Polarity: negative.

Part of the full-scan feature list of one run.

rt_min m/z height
2.32 591.036 2.6e1
2.32 161.046 2.1e1
2.32 103.925 1.2e1
2.32 112.987 6.1e0
2.33 134.990 8.1e0
2.33 611.147 4.1e1
2.33 183.014 1.8e1
2.33 102.948 1.4e1
2.33 146.940 1.2e1
2.34 144.047 1.1e1
2.36 306.080 1.4e1
2.36 118.997 5.1e0
2.37 447.027 6.1e0
2.38 418.084 3.8e1
2.38 160.894 7.1e0
2.39 145.932 8.1e0
2.40 180.070 5.2e1
2.40 465.081 4.5e1
2.41 323.978 2.4e1
2.42 119.051 5.5e1
2.42 205.968 5.1e0
2.43 147.045 2.6e1
2.43 509.039 2.2e1
2.43 376.037 1.3e1
2.44 113.021 8.1e0
2.45 1009.288 1.6e1
2.46 304.069 3.7e1
2.46 508.097 2.9e1
2.47 161.046 2.5e1
2.47 183.019 1.8e1
2.47 388.013 1.8e1
2.47 206.977 9.1e0
2.48 178.977 8.1e0
2.50 224.060 1.6e1
2.51 102.949 2.2e1
2.51 103.922 1.2e1
2.53 161.049 1.6e1
2.53 146.943 1.0e1
2.54 125.026 1.2e1
2.55 100.934 6.1e0
2.56 147.047 2.0e1
2.56 122.028 1.7e1
2.57 152.896 3.1e1
2.57 862.003 2.3e1
2.57 520.946 1.3e1
2.58 274.992 4.7e1
2.58 458.942 4.5e1
2.58 541.957 1.1e1
2.59 408.501 5.7e1
2.59 195.035 3.0e1
2.59 502.949 2.6e1
2.59 895.011 1.5e1
2.60 556.908 4.7e1
2.60 290.987 3.7e1
2.60 184.864 1.6e1
2.60 448.999 9.9e0
2.60 378.987 2.7e1
2.62 116.930 1.8e1
2.64 183.015 1.5e1
2.65 102.950 1.7e1
2.66 167.039 2.0e1
2.66 103.922 1.2e1
2.66 164.897 6.1e0
2.66 146.932 5.1e0
2.66 439.939 3.5e1
2.66 611.148 2.3e1
2.66 115.041 1.6e1
2.66 642.007 6.1e0
2.67 363.165 7.1e0
2.69 115.922 6.1e0
2.71 421.133 4.1e1
2.71 146.081 1.8e1
2.73 146.941 7.1e0
2.76 419.011 4.1e1
2.76 121.030 1.3e1
2.77 418.009 4.6e1
2.77 295.998 3.0e1
2.77 195.971 1.5e1
2.77 462.013 1.3e1
2.77 218.871 7.1e0
2.77 100.938 4.1e0
2.77 375.036 1.2e1
2.77 416.005 6.2e0
2.77 566.050 4.1e0
2.78 236.974 1.9e1
2.79 722.215 1.8e1
2.79 134.988 1.1e1
2.79 178.977 6.1e0
2.79 160.902 5.6e0
2.80 566.050 4.1e0
2.82 103.924 1.5e1
2.82 360.018 2.3e1
2.82 112.982 6.1e0
2.82 117.929 5.1e0
2.84 383.950 3.5e1
2.84 405.010 3.5e1
2.84 409.969 2.5e1
2.84 116.932 2.2e1
2.85 565.026 8.1e0
2.87 412.005 2.6e1
2.87 360.101 1.5e1
2.87 151.040 8.1e0
2.88 183.017 1.8e1
2.88 506.014 3.0e0
2.88 104.927 3.0e0
2.89 190.873 4.1e0
2.91 145.931 9.1e0
2.91 218.875 5.1e0
2.92 116.928 1.9e1
2.92 727.204 1.5e1
2.92 178.984 9.1e0
2.92 162.982 7.1e0
2.93 162.893 8.1e0
2.94 568.078 2.4e1
2.94 121.026 1.3e1
2.94 112.987 7.4e0
2.95 102.950 2.4e1
2.95 103.922 1.4e1
2.95 206.980 1.4e1
2.95 159.895 1.0e1
2.95 101.943 5.1e0
2.95 104.929 4.1e0
2.96 422.025 2.2e1
2.96 665.037 3.0e0
2.99 260.002 5.9e1
2.99 183.014 1.5e1
2.99 117.936 1.2e1
3.00 158.975 2.9e1
3.00 376.031 7.0e0
3.01 275.919 5.1e0
3.02 322.099 3.5e1
3.02 116.926 2.2e1
3.03 103.921 1.3e1
3.04 162.983 1.3e1
3.04 178.851 7.1e0
3.06 570.273 3.0e0
3.07 121.032 9.1e0
3.08 727.165 8.1e0
3.10 565.045 8.1e0
3.11 609.072 8.1e0
3.11 112.983 4.1e0
3.11 418.005 4.1e0
3.12 306.079 3.1e1
3.12 145.932 1.0e1
3.12 190.929 1.0e1
3.12 218.865 9.1e0
3.13 518.961 4.4e1
3.13 390.141 2.0e1
3.14 534.964 2.2e1
3.14 376.038 1.0e1
3.15 115.922 6.8e0
3.15 161.889 4.1e0
3.16 162.988 7.1e0
3.17 440.815 3.0e0
3.18 398.035 1.9e1
3.18 101.939 6.1e0
3.20 113.021 3.0e0
3.21 384.983 2.8e1
3.21 373.038 1.1e1
3.21 112.985 1.1e1
3.21 108.025 8.1e0
3.22 565.032 2.0e1
3.22 152.012 1.7e1
3.22 103.920 1.6e1
3.22 117.934 6.1e0
3.23 385.109 1.5e1
3.23 105.937 5.1e0
3.24 135.046 5.9e1
3.26 193.052 2.1e1
3.26 507.191 1.9e1
3.26 178.977 1.0e1
3.26 218.873 1.0e1
3.27 285.021 5.1e1
3.27 429.132 2.1e1
3.27 145.936 9.1e0
3.31 389.110 1.8e1
3.32 137.011 4.6e1
3.32 714.223 1.7e1
3.32 654.164 1.1e1
3.33 103.922 1.3e1
3.34 422.032 7.1e0
3.34 112.986 6.1e0
3.36 134.986 1.4e1
3.37 165.057 4.3e1
3.38 592.026 5.3e1
3.38 593.027 4.8e1
3.39 311.928 2.1e1
3.40 1446.156 5.9e1
3.41 609.111 5.9e1
3.41 929.096 5.7e1
3.41 1343.189 5.7e1
3.41 461.034 5.3e1
3.41 205.049 4.7e1
3.41 1047.989 4.6e1
3.41 1367.117 4.4e1
3.41 247.847 3.5e1
3.41 1368.153 3.3e1
3.41 1360.206 2.7e1
3.41 449.729 2.5e1
3.41 945.039 2.0e1
3.41 513.043 1.6e1
3.41 1001.023 1.2e1
3.42 274.986 5.0e1
3.42 1045.995 4.9e1
3.42 926.144 2.9e1
3.42 937.069 2.2e1
3.42 115.924 1.1e1
3.43 541.982 3.0e1
3.43 195.034 1.4e1
3.43 499.968 5.2e1
3.43 345.914 4.6e1
3.43 152.898 3.2e1
3.43 567.003 1.5e1
3.44 769.201 4.2e1
3.44 517.022 4.1e1
3.44 183.018 1.4e1
3.45 538.211 2.0e1
3.47 519.172 1.5e1
3.48 103.925 1.2e1
3.48 161.044 1.0e1
3.50 251.094 8.9e0
3.51 193.055 8.1e0
3.52 975.372 3.2e1
3.52 134.990 1.4e1
3.54 102.950 2.2e1
3.54 169.041 7.1e0
3.54 247.064 5.9e1
3.54 624.142 2.5e1
3.55 452.047 1.8e1
3.55 146.942 1.5e1
3.56 379.062 1.1e1
3.56 152.904 1.0e1
3.57 464.061 3.0e1
3.57 408.125 2.3e1
3.57 103.920 1.3e1
3.57 461.009 4.1e0
3.58 279.149 2.4e1
3.58 206.976 1.4e1
3.58 115.919 7.1e0
3.58 156.901 4.1e0
3.59 118.996 6.1e0
3.59 473.085 4.1e0
3.59 612.145 4.1e0
3.61 443.116 1.5e1
3.61 610.141 1.1e1
3.61 452.058 9.1e0
3.61 217.859 6.1e0
3.62 455.095 5.4e1
3.63 162.986 1.1e1
3.63 263.870 6.1e0
3.64 784.143 3.8e1
3.64 103.923 1.2e1
3.64 636.138 4.1e0
3.64 160.899 8.1e0
3.64 118.993 8.1e0
3.64 100.935 5.3e0
3.65 145.932 8.1e0
3.65 138.015 4.1e0
3.66 753.205 5.8e0
3.67 551.167 5.1e0
3.68 885.277 1.5e1
3.69 531.041 1.3e1
3.69 150.916 5.1e0
3.69 156.899 4.1e0
3.71 190.050 1.7e1
3.71 178.981 1.3e1
3.72 451.039 3.1e1
3.73 137.010 5.4e1
3.73 134.988 1.2e1
3.74 743.209 4.2e1
3.75 764.151 1.4e1
3.75 101.024 1.6e1
3.75 1153.278 1.4e1
3.78 146.939 1.5e1
3.78 118.995 1.1e1
3.78 547.151 1.0e1
3.78 262.857 9.1e0
3.79 102.949 2.3e1
3.82 733.268 2.4e1
3.83 529.040 3.5e1
3.84 502.066 5.4e1
3.84 855.183 4.3e1
3.84 869.162 3.7e1
3.84 222.057 3.7e1
3.84 386.764 3.5e1
3.84 515.072 2.8e1
3.84 371.101 2.5e1
3.84 193.052 1.8e1
3.85 1209.277 5.7e1
3.85 860.128 5.6e1
3.85 116.931 5.0e1
3.85 367.101 5.0e1
3.85 400.105 4.9e1
3.85 827.160 4.9e1
3.85 385.409 4.6e1
3.85 862.130 4.5e1
3.85 922.119 3.3e1
3.85 401.103 3.3e1
3.85 113.024 1.7e1
3.85 149.026 1.4e1
3.85 631.957 1.2e1
3.86 116.928 5.6e1
3.86 191.033 5.1e1
3.86 439.033 3.4e1
3.86 455.088 2.1e1
3.86 520.003 2.0e1
3.86 509.980 3.2e1
3.88 596.159 1.2e1
3.90 102.951 1.4e1
3.94 874.164 5.5e1
3.94 379.096 1.8e1
3.94 152.897 1.8e1
3.94 337.005 1.3e1
3.94 115.920 1.0e1
3.95 1000.232 2.3e1
3.96 507.131 4.4e1
3.96 668.165 1.9e1
3.97 341.106 4.6e1
3.97 577.152 5.1e1
3.97 739.202 1.8e1
3.98 455.092 5.2e1
3.98 164.050 3.4e1
3.98 295.088 2.3e1
3.98 529.044 8.1e0
3.99 428.006 5.3e1
4.00 325.098 4.3e1
4.00 734.144 4.2e1
4.00 121.028 3.2e1
4.00 162.988 1.2e1
4.01 209.049 5.3e1
4.01 769.208 4.1e1
4.01 191.037 3.9e1
4.01 231.066 3.3e1
4.02 421.161 4.6e1
4.02 627.159 1.2e1
4.03 161.048 5.2e1
4.03 153.093 5.0e1
4.03 813.312 4.4e1
4.03 487.118 3.7e1
4.03 492.098 2.8e1
4.03 205.123 2.5e1
4.03 843.302 2.0e1
4.03 605.083 1.4e1
4.03 860.274 1.0e1
4.03 390.122 3.5e1
4.03 631.231 1.3e1
4.03 894.216 1.3e1
4.03 448.047 1.1e1
4.04 991.352 5.2e1
4.04 195.067 3.9e1
4.04 469.001 3.2e1
4.04 976.360 2.8e1
4.04 992.376 1.7e1
4.05 975.372 3.8e1
4.05 468.000 3.2e1
4.05 1007.352 1.7e1
4.08 190.923 8.1e0
4.08 152.899 7.5e0
4.09 747.236 3.3e1
4.09 102.950 1.8e1
4.09 206.980 1.3e1
4.10 134.038 9.1e0
4.10 218.865 9.1e0
4.11 134.986 1.1e1
4.11 115.920 1.0e1
4.11 352.859 6.1e0
4.12 741.230 2.2e1
4.12 134.993 1.1e1
4.12 586.207 9.1e0
4.12 173.876 6.8e0
4.13 748.136 2.3e1
4.13 695.219 1.7e1
4.13 162.982 1.1e1
4.13 451.048 7.1e0
4.13 479.059 6.6e0
4.14 551.171 3.1e1
4.14 223.068 1.3e1
4.15 567.133 4.8e1
4.15 959.378 3.2e1
4.15 433.209 2.4e1
4.15 183.016 1.6e1
4.15 481.072 1.2e1
4.15 733.259 6.1e0
4.16 1394.255 4.1e1
4.16 675.121 3.4e1
4.16 567.628 3.2e1
4.16 102.952 2.1e1
4.16 103.920 1.2e1
4.16 795.289 8.1e0
4.17 576.150 2.5e1
4.18 657.158 5.1e1
4.18 353.113 1.9e1
4.18 452.037 1.3e1
4.18 691.134 6.1e0
4.18 1315.355 4.1e0
4.19 207.035 2.1e1
4.19 755.217 2.5e1
4.19 729.234 1.9e1
4.19 651.253 7.1e0
4.19 390.142 5.1e0
